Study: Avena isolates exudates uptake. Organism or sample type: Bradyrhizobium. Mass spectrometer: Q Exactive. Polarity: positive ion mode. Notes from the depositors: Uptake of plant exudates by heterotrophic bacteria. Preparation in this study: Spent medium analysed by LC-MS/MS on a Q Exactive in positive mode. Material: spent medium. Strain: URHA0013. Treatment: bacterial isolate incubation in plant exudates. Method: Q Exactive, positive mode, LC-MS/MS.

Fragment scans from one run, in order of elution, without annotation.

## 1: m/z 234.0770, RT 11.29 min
mz,rel_int
112.074,24
144.993,89
174.077,28
175.079,3
179.107,2
234.078,100

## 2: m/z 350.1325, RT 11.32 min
mz,rel_int
234.123,19
248.102,2
249.085,10
262.717,2
278.112,47
279.114,2
322.138,14
331.708,2
350.133,100

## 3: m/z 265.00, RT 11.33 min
mz,rel_int
52.906,3
77.089,3
163.903,4
219.064,4
223.977,41
241.988,100
256.004,29

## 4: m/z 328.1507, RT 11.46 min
mz,rel_int
98.985,18
114.056,8
174.993,7
176.990,1
183.113,2
185.093,3
196.072,21
210.124,2
227.103,55
228.107,3
238.119,1
286.141,3
328.151,100

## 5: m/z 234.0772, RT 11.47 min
mz,rel_int
112.074,24
144.994,88
174.077,7
234.078,100

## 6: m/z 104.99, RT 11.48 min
mz,rel_int
58.066,26
59.050,100
60.082,49
70.031,11
70.066,74
87.045,13
88.077,54

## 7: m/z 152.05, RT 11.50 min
mz,rel_int
58.066,13
59.074,19
88.064,1
95.896,1
107.941,1
134.061,2
152.048,100

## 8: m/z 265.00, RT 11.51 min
mz,rel_int
223.978,47
223.997,7
235.950,4
241.989,100
256.005,31

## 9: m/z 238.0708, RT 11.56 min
mz,rel_int
54.054,3
70.036,4
89.061,4
90.092,3
97.029,6
109.029,43
126.055,3
133.172,3
154.051,24
160.976,3
164.071,25
192.066,58
210.076,7
238.072,100

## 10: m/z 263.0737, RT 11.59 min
mz,rel_int
102.987,1
104.993,36
178.052,2
219.983,2
221.165,1
231.099,3
263.075,100

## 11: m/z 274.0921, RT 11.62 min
mz,rel_int
84.045,4
97.029,50
109.029,3
114.056,3
127.040,11
130.050,100
142.050,15
155.944,2
164.071,3
192.066,13
196.112,3
215.054,3
226.072,34
234.079,9
238.072,84
239.075,3
256.082,49
257.086,4
274.093,29

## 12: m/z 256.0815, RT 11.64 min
mz,rel_int
60.045,3
97.029,100
114.055,3
127.040,3
130.050,13
142.051,13
154.050,3
192.066,5
219.139,3
226.072,16
238.071,16
256.082,22

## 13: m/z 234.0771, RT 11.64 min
mz,rel_int
112.074,19
144.994,80
145.996,2
163.003,2
234.078,100

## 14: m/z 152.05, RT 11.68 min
mz,rel_int
58.066,12
59.074,18
134.061,2
152.048,100

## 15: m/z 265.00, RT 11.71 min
mz,rel_int
51.048,3
64.883,3
175.040,4
212.845,4
223.977,42
241.988,100
256.004,35

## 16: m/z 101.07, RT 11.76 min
mz,rel_int
55.055,11
59.061,100
60.046,4
72.082,2
74.061,3
74.097,4
83.086,22
84.090,2
101.072,3

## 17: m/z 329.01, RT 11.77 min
mz,rel_int
98.985,100
133.992,3
174.993,24
176.990,13
251.001,5
252.999,7
255.108,3
261.283,3

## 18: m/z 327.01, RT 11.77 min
mz,rel_int
55.890,3
70.074,3
79.936,3
98.985,100
116.996,3
162.037,3
174.993,65
251.000,24
314.762,4

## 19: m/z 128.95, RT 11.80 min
mz,rel_int
55.055,41
62.983,100
70.041,43
82.066,87
84.045,50
111.056,64
112.077,74

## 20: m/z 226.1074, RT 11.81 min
mz,rel_int
60.045,100
70.027,4
70.031,4
83.021,4
90.056,6
104.027,3
112.116,3
114.962,7
130.051,6
175.028,4
210.078,4
212.834,5
226.109,28

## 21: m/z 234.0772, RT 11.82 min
mz,rel_int
106.087,2
112.074,20
144.994,93
234.078,100

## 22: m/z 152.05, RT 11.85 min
mz,rel_int
58.066,14
59.074,22
134.061,3
152.048,100

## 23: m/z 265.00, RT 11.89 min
mz,rel_int
103.985,3
128.900,3
223.977,39
241.988,100
248.113,4
256.004,29
260.199,3

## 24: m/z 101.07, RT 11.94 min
mz,rel_int
55.055,16
58.066,2
59.061,100
60.045,7
74.061,4
74.097,11
83.086,21
101.072,7

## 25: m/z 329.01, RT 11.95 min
mz,rel_int
98.985,100
104.993,3
109.942,3
173.065,3
174.993,31
176.990,11
251.001,3
252.999,6
325.342,4

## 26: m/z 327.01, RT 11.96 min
mz,rel_int
68.025,3
98.985,100
114.035,3
125.099,3
157.804,3
174.993,60
251.001,19
320.759,3

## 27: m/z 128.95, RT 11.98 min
mz,rel_int
55.055,26
62.983,100
82.066,36
83.050,29
111.056,28
112.076,35

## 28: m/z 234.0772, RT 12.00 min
mz,rel_int
112.074,20
144.994,85
234.078,100

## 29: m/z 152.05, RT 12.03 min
mz,rel_int
56.917,1
58.066,13
59.074,20
99.046,2
117.049,1
134.061,2
152.048,100

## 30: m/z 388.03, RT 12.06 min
mz,rel_int
60.046,3
73.018,3
85.942,4
115.944,4
160.209,4
175.029,5
176.821,3
233.071,5
241.002,21
245.009,17
249.159,4
260.020,7
284.992,4
344.039,7
388.031,100

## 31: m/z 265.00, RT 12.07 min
mz,rel_int
223.978,44
241.988,100
256.005,27

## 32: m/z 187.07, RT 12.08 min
mz,rel_int
83.086,7
88.022,53
104.993,6
105.049,2
130.939,1
142.069,1
187.072,100

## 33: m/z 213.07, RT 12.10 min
mz,rel_int
61.081,3
88.077,42
90.092,6
123.011,4
197.092,5
204.250,4
213.074,100

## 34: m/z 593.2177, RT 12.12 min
mz,rel_int
244.080,4
265.060,2
429.150,11
447.160,33
593.218,100

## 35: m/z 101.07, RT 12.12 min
mz,rel_int
55.055,12
58.066,3
59.062,100
60.045,3
72.082,2
74.061,7
74.098,10
83.086,23
84.090,4
101.072,7

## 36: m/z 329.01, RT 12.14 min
mz,rel_int
73.894,2
98.985,100
137.160,3
174.993,39
176.990,15
212.921,3
251.001,6
252.998,7

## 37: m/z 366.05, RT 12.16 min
mz,rel_int
70.101,14
148.007,25
149.998,70
161.014,100
175.030,98
205.040,25
219.020,36
277.062,27
321.213,22
345.759,21
359.352,19
366.050,94

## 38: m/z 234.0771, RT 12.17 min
mz,rel_int
112.074,26
144.994,85
234.078,100

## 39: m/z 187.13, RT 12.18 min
mz,rel_int
70.066,2
83.086,11
88.022,86
104.993,9
105.049,2
130.939,5
142.069,3
187.127,100

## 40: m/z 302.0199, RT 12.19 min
mz,rel_int
70.066,21
71.930,14
72.897,3
72.938,17
79.879,3
90.949,15
91.106,3
99.092,4
99.949,13
101.965,5
112.100,100
114.936,18
115.981,4
116.951,12
117.959,5
130.967,6
132.946,17
148.978,3
157.007,6
167.217,3
174.009,14
186.046,6
220.971,4
229.999,17
243.008,24
258.032,4
261.016,7
302.021,88
